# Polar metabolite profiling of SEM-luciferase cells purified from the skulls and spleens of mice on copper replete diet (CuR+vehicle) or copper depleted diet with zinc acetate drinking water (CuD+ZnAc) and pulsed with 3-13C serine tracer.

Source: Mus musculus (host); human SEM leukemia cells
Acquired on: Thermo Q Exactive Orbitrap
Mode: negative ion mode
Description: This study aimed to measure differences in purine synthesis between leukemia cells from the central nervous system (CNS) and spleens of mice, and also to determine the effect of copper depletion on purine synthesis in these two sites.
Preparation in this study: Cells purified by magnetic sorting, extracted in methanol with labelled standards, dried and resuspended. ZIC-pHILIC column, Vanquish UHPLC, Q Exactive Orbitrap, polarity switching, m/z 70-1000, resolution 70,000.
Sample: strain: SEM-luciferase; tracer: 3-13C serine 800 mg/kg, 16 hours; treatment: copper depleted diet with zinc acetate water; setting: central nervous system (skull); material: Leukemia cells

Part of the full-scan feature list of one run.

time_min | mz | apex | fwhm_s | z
7.06 | 100.041 | 6.8e5 | 35 | -
7.06 | 275.003 | 3.7e5 | 29 | -
7.08 | 336.328 | 1.5e6 | 55 | -
7.08 | 88.988 | 1.0e6 | 46 | -
7.08 | 76.970 | 9.0e5 | 54 | -
7.08 | 165.020 | 5.7e5 | 66 | -
7.08 | 194.991 | 2.3e5 | 12 | -
7.10 | 181.072 | 2.7e6 | 15 | -
7.10 | 80.965 | 1.6e6 | 58 | -
7.10 | 88.004 | 1.6e6 | 58 | -
7.10 | 380.066 | 1.3e6 | 15 | -
7.10 | 362.055 | 1.1e6 | 10 | -
7.10 | 116.983 | 1.1e6 | 42 | -
7.10 | 106.041 | 1.1e6 | 7 | -
7.10 | 313.024 | 1.0e6 | 15 | -
7.10 | 166.055 | 9.9e5 | 25 | -
7.10 | 352.070 | 8.3e5 | 5 | -
7.10 | 265.148 | 7.8e5 | 20 | -
7.10 | 331.029 | 4.3e5 | 29 | -
7.10 | 353.091 | 3.5e5 | 12 | -
7.10 | 135.039 | 3.1e5 | 16 | -
7.10 | 229.036 | 3.0e5 | 15 | -
7.10 | 187.062 | 2.0e5 | 9 | -
7.12 | 160.025 | 8.1e5 | 30 | -
7.12 | 163.032 | 5.5e5 | 8 | -
7.12 | 122.025 | 5.5e5 | 88 | -
7.12 | 333.045 | 5.3e5 | 23 | -
7.12 | 290.993 | 4.6e5 | 28 | -
7.12 | 100.988 | 3.4e5 | 33 | -
7.12 | 298.988 | 3.1e5 | 21 | -
7.13 | 257.037 | 1.2e6 | 20 | -
7.13 | 128.983 | 7.8e5 | 27 | -
7.13 | 337.331 | 3.9e5 | 40 | -
7.13 | 381.032 | 3.3e5 | 8 | -
7.13 | 279.070 | 3.0e5 | 12 | -
7.13 | 140.036 | 2.9e5 | 18 | -
7.13 | 167.989 | 2.0e5 | 13 | -
7.13 | 151.981 | 2.0e5 | 9 | -
7.15 | 248.974 | 2.3e6 | 126 | -
7.15 | 288.998 | 1.6e6 | 25 | -
7.15 | 352.058 | 6.4e5 | 30 | -
7.15 | 302.053 | 4.7e5 | 18 | -
7.15 | 296.989 | 4.5e5 | 20 | -
7.15 | 304.039 | 3.0e5 | 10 | -
7.15 | 125.900 | 2.2e5 | 5 | -
7.15 | 243.031 | 2.0e5 | 7 | -
7.17 | 294.992 | 8.9e5 | 16 | -
7.17 | 247.995 | 7.7e5 | 15 | -
7.17 | 96.978 | 4.5e5 | 54 | -
7.17 | 134.895 | 3.7e5 | 8 | -
7.17 | 361.040 | 3.5e5 | 20 | -
7.17 | 325.095 | 3.1e5 | 13 | -
7.19 | 136.004 | 1.5e6 | 14 | -
7.19 | 275.047 | 8.4e5 | 15 | -
7.19 | 220.984 | 8.3e5 | 12 | -
7.19 | 194.986 | 5.5e5 | 12 | -
7.19 | 246.026 | 4.8e5 | 10 | -
7.19 | 134.989 | 3.8e5 | 16 | -
7.19 | 363.075 | 3.6e5 | 13 | -
7.19 | 199.025 | 3.1e5 | 10 | -
7.19 | 246.042 | 2.2e5 | 8 | -
7.19 | 210.034 | 2.0e5 | 13 | -
7.21 | 217.049 | 6.4e5 | 14 | -
7.21 | 129.039 | 3.5e5 | 22 | -
7.23 | 192.989 | 1.5e6 | 12 | -
7.23 | 232.984 | 1.0e6 | 15 | -
7.23 | 285.026 | 7.2e5 | 37 | -
7.23 | 366.971 | 4.1e5 | 31 | -
7.23 | 154.994 | 2.7e5 | 9 | -
7.23 | 241.036 | 2.4e5 | 10 | -
7.25 | 202.973 | 1.2e6 | 7 | -
7.25 | 540.987 | 5.6e5 | 14 | -
7.25 | 204.970 | 3.4e5 | 12 | -
7.25 | 222.982 | 3.3e5 | 14 | -
7.27 | 323.044 | 9.2e5 | 17 | -
7.27 | 107.037 | 8.6e5 | 6 | -
7.27 | 305.016 | 7.4e5 | 17 | -
7.27 | 157.037 | 3.9e5 | 14 | -
7.27 | 198.005 | 3.6e5 | 65 | -
7.27 | 88.012 | 2.1e5 | 10 | -
7.29 | 385.064 | 6.4e5 | 18 | -
7.29 | 379.090 | 3.8e5 | 55 | -
7.31 | 288.041 | 1.2e6 | 9 | -
7.31 | 185.010 | 7.8e5 | 30 | -
7.31 | 341.074 | 5.2e5 | 18 | -
7.31 | 136.863 | 4.0e5 | 21 | -
7.31 | 313.034 | 3.9e5 | 13 | -
7.31 | 257.030 | 2.8e5 | 25 | -
7.33 | 174.041 | 2.1e6 | 52 | -
7.33 | 311.063 | 1.4e6 | 21 | -
7.33 | 318.052 | 1.3e6 | 15 | -
7.33 | 158.994 | 1.2e6 | 17 | -
7.33 | 319.032 | 1.2e6 | 16 | -
7.33 | 175.015 | 1.0e6 | 8 | -
7.33 | 179.057 | 5.7e5 | 33 | -
7.33 | 335.027 | 5.6e5 | 7 | -
7.33 | 226.018 | 4.8e5 | 105 | -
7.35 | 156.002 | 4.7e5 | 33 | -
7.35 | 570.999 | 4.2e5 | 10 | -
7.35 | 310.999 | 3.4e5 | 18 | -
